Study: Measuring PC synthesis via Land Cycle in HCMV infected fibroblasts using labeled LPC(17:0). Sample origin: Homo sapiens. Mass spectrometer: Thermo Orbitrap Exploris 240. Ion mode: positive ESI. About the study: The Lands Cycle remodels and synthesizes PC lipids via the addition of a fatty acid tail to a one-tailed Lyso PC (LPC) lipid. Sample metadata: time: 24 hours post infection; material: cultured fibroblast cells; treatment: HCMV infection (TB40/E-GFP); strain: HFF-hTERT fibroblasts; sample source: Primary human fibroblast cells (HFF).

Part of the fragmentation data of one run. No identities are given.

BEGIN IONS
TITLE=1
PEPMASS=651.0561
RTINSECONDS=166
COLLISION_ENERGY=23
69.9795 1
80.1138 1
94.9814 1
184.0733 2
433.8279 1
436.3389 1
490.0410 1
651.0568 100
END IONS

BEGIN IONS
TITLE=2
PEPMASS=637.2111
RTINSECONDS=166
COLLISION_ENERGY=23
86.1056 11
94.8793 11
106.1296 11
155.1666 12
225.0175 12
225.1614 11
241.8376 13
394.0463 12
437.9268 12
620.1832 100
621.1614 59
END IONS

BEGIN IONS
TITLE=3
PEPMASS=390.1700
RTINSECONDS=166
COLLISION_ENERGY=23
105.0336 37
148.0437 24
163.8965 25
216.8801 23
268.0974 100
306.0172 31
END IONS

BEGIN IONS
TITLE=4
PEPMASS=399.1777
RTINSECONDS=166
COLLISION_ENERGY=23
58.8874 2
64.8844 2
102.9773 2
193.9509 2
339.7157 2
396.4118 2
399.1779 100
END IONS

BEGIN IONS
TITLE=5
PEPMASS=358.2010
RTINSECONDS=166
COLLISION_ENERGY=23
102.1329 76
358.2006 100
END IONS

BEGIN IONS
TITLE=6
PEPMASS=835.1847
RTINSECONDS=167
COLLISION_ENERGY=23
599.1141 1
835.1837 100
END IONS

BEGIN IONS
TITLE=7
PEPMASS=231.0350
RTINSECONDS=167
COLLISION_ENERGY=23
59.0165 7
78.9417 7
96.9252 8
132.9418 7
141.8724 9
147.9333 6
158.9163 7
179.9374 7
187.0089 9
199.0094 8
217.0195 100
231.0351 91
END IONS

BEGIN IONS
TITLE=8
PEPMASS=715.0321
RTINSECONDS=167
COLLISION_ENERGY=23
78.9669 72
118.8487 100
119.9294 83
156.8873 92
236.9913 77
296.0794 86
323.3438 80
477.8737 81
END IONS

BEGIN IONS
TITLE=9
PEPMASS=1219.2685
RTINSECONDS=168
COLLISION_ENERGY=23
422.8229 4
544.4578 4
599.1148 100
600.1178 38
601.1229 7
643.1413 69
1029.8246 4
END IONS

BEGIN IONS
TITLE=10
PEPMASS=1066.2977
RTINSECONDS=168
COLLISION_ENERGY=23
193.0499 7
385.0911 4
429.1179 6
599.1152 32
600.1195 8
1005.2455 6
1049.2706 100
1050.2784 5
END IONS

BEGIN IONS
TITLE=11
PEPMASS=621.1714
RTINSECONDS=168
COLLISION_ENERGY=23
149.0233 12
150.0266 5
193.0495 46
194.0530 20
237.0754 10
238.0792 4
577.1326 9
578.1370 100
579.1412 5
END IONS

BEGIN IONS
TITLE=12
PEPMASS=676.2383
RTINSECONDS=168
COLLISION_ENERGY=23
98.1105 82
109.9347 100
110.0630 83
111.0258 95
170.8174 90
175.1326 89
263.2241 83
319.2027 89
472.8094 87
549.1441 92
END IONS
